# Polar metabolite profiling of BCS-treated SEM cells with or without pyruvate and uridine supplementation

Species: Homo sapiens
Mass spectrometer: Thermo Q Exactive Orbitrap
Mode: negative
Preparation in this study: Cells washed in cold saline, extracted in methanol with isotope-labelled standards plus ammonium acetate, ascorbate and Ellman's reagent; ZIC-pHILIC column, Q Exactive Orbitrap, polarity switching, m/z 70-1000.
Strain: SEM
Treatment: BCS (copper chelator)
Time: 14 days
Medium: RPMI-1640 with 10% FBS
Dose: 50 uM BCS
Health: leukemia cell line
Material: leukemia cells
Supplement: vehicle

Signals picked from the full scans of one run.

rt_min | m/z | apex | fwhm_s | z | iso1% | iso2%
10.13 | 281.028 | 2.0e5 | 14 | - | - | -
10.13 | 208.046 | 1.2e5 | 18 | - | - | -
10.13 | 299.039 | 8.8e4 | 12 | - | - | -
10.13 | 259.022 | 7.2e4 | 9 | - | - | -
10.13 | 382.080 | 6.4e4 | 6 | - | - | -
10.13 | 697.140 | 6.2e4 | 6 | - | - | -
10.15 | 566.113 | 1.1e5 | 12 | - | - | -
10.15 | 620.020 | 6.7e4 | 7 | - | - | -
10.16 | 443.013 | 7.1e5 | 12 | 1 | 16 | -
10.16 | 425.003 | 6.7e5 | 12 | - | - | -
10.16 | 303.053 | 3.0e5 | 6 | - | - | -
10.16 | 502.980 | 2.3e5 | 7 | - | - | -
10.16 | 617.032 | 2.1e5 | 7 | 1 | 30 | 21
10.16 | 131.023 | 2.1e5 | 16 | - | - | -
10.16 | 227.202 | 1.8e5 | 508 | - | - | -
10.16 | 381.013 | 1.7e5 | 6 | 1 | 23 | -
10.16 | 487.099 | 1.6e5 | 10 | - | - | -
10.16 | 599.019 | 1.4e5 | 10 | - | - | -
10.16 | 447.992 | 1.0e5 | 12 | - | - | -
10.16 | 251.017 | 8.8e4 | 16 | - | - | -
10.16 | 235.026 | 8.7e4 | 6 | - | - | -
10.16 | 377.017 | 8.4e4 | 28 | - | - | -
10.16 | 275.041 | 6.7e4 | 15 | - | - | -
10.16 | 523.074 | 6.3e4 | 13 | - | - | -
10.16 | 344.979 | 5.9e4 | 3 | - | - | -
10.18 | 390.036 | 1.2e6 | 19 | - | - | -
10.18 | 364.057 | 5.0e5 | 9 | - | - | -
10.18 | 346.046 | 3.8e5 | 6 | - | - | -
10.18 | 520.990 | 2.3e5 | 8 | - | - | -
10.18 | 635.043 | 1.0e5 | 11 | - | - | -
10.18 | 601.071 | 6.9e4 | 12 | - | - | -
10.18 | 73.029 | 4.5e5 | 16 | - | - | -
10.18 | 217.016 | 3.7e5 | 16 | - | - | -
10.18 | 130.998 | 3.5e5 | 22 | - | - | -
10.18 | 88.012 | 2.9e5 | 19 | - | - | -
10.18 | 361.039 | 1.6e5 | 16 | 1 | 36 | -
10.18 | 96.977 | 1.3e5 | 138 | - | - | -
10.18 | 175.031 | 1.2e5 | 44 | - | - | -
10.18 | 395.026 | 1.2e5 | 23 | - | - | -
10.18 | 487.020 | 1.1e5 | 15 | 1 | 13 | -
10.18 | 72.993 | 1.0e5 | 18 | - | - | -
10.18 | 505.030 | 1.0e5 | 12 | - | - | -
10.18 | 504.008 | 1.0e5 | 11 | - | - | -
10.18 | 313.044 | 8.8e4 | 9 | - | - | -
10.18 | 183.971 | 7.6e4 | 10 | - | - | -
10.18 | 539.000 | 7.5e4 | 10 | - | - | -
10.18 | 290.967 | 7.0e4 | 9 | - | - | -
10.18 | 93.001 | 6.6e4 | 33 | - | - | -
10.18 | 331.048 | 6.1e4 | 11 | - | - | -
10.18 | 139.003 | 6.0e4 | 6 | - | - | -
10.20 | 323.028 | 1.7e5 | 9 | - | - | -
10.20 | 658.040 | 7.4e4 | 10 | - | - | -
10.21 | 71.014 | 7.0e5 | 9 | - | - | -
10.21 | 294.049 | 2.6e5 | 10 | - | - | -
10.21 | 346.056 | 2.5e5 | 10 | - | - | -
10.21 | 211.034 | 2.0e5 | 19 | - | - | -
10.21 | 343.029 | 2.0e5 | 15 | - | - | -
10.21 | 461.023 | 1.8e5 | 13 | - | - | -
10.21 | 640.032 | 1.5e5 | 10 | 1 | 21 | -
10.21 | 853.057 | 1.3e5 | 10 | - | - | -
10.21 | 146.983 | 1.2e5 | 10 | - | - | -
10.21 | 173.026 | 1.2e5 | 9 | - | - | -
10.21 | 134.047 | 1.2e5 | 10 | - | - | -
10.21 | 216.020 | 1.2e5 | 13 | - | - | -
10.21 | 103.040 | 1.1e5 | 13 | - | - | -
10.21 | 177.040 | 1.1e5 | 43 | - | - | -
10.21 | 294.993 | 1.0e5 | 21 | - | - | -
10.21 | 441.069 | 1.0e5 | 18 | - | - | -
10.21 | 313.004 | 9.6e4 | 6 | - | - | -
10.21 | 381.542 | 9.6e4 | 8 | - | - | -
10.21 | 288.917 | 8.8e4 | 12 | - | - | -
10.21 | 213.186 | 8.4e4 | 56 | - | - | -
10.21 | 128.980 | 8.1e4 | 10 | - | - | -
10.21 | 273.038 | 7.6e4 | 9 | - | - | -
10.21 | 213.001 | 6.5e4 | 10 | - | - | -
10.21 | 875.037 | 6.4e4 | 6 | - | - | -
10.21 | 366.970 | 6.0e4 | 4 | - | - | -
10.23 | 302.533 | 3.5e5 | 9 | 2 | 28 | -
10.23 | 423.039 | 3.4e5 | 20 | - | - | -
10.23 | 441.049 | 2.5e5 | 15 | - | - | -
10.23 | 481.039 | 2.4e5 | 9 | 2 | 52 | -
10.23 | 405.028 | 2.4e5 | 18 | - | - | -
10.23 | 147.036 | 2.1e5 | 6 | - | - | -
10.23 | 361.018 | 1.4e5 | 8 | - | - | -
10.23 | 96.009 | 7.5e4 | 15 | - | - | -
10.23 | 227.961 | 7.2e4 | 8 | - | - | -
10.23 | 486.075 | 6.7e4 | 7 | - | - | -
10.23 | 379.029 | 6.6e4 | 9 | - | - | -
10.23 | 439.012 | 6.5e4 | 14 | - | - | -
10.23 | 130.051 | 6.4e4 | 7 | - | - | -
10.23 | 637.050 | 6.4e4 | 12 | - | - | -
10.26 | 197.995 | 1.7e5 | 30 | - | - | -
10.26 | 820.086 | 8.8e4 | 6 | - | - | -
10.26 | 628.059 | 7.5e4 | 14 | - | - | -
10.26 | 448.004 | 7.5e4 | 13 | - | - | -
10.26 | 177.004 | 6.6e4 | 11 | - | - | -
10.28 | 258.038 | 1.8e5 | 11 | - | - | -
10.28 | 205.160 | 1.3e5 | 165 | - | - | -
10.28 | 173.082 | 8.2e4 | 64 | - | - | -
10.28 | 454.571 | 7.2e4 | 12 | 2 | 46 | -
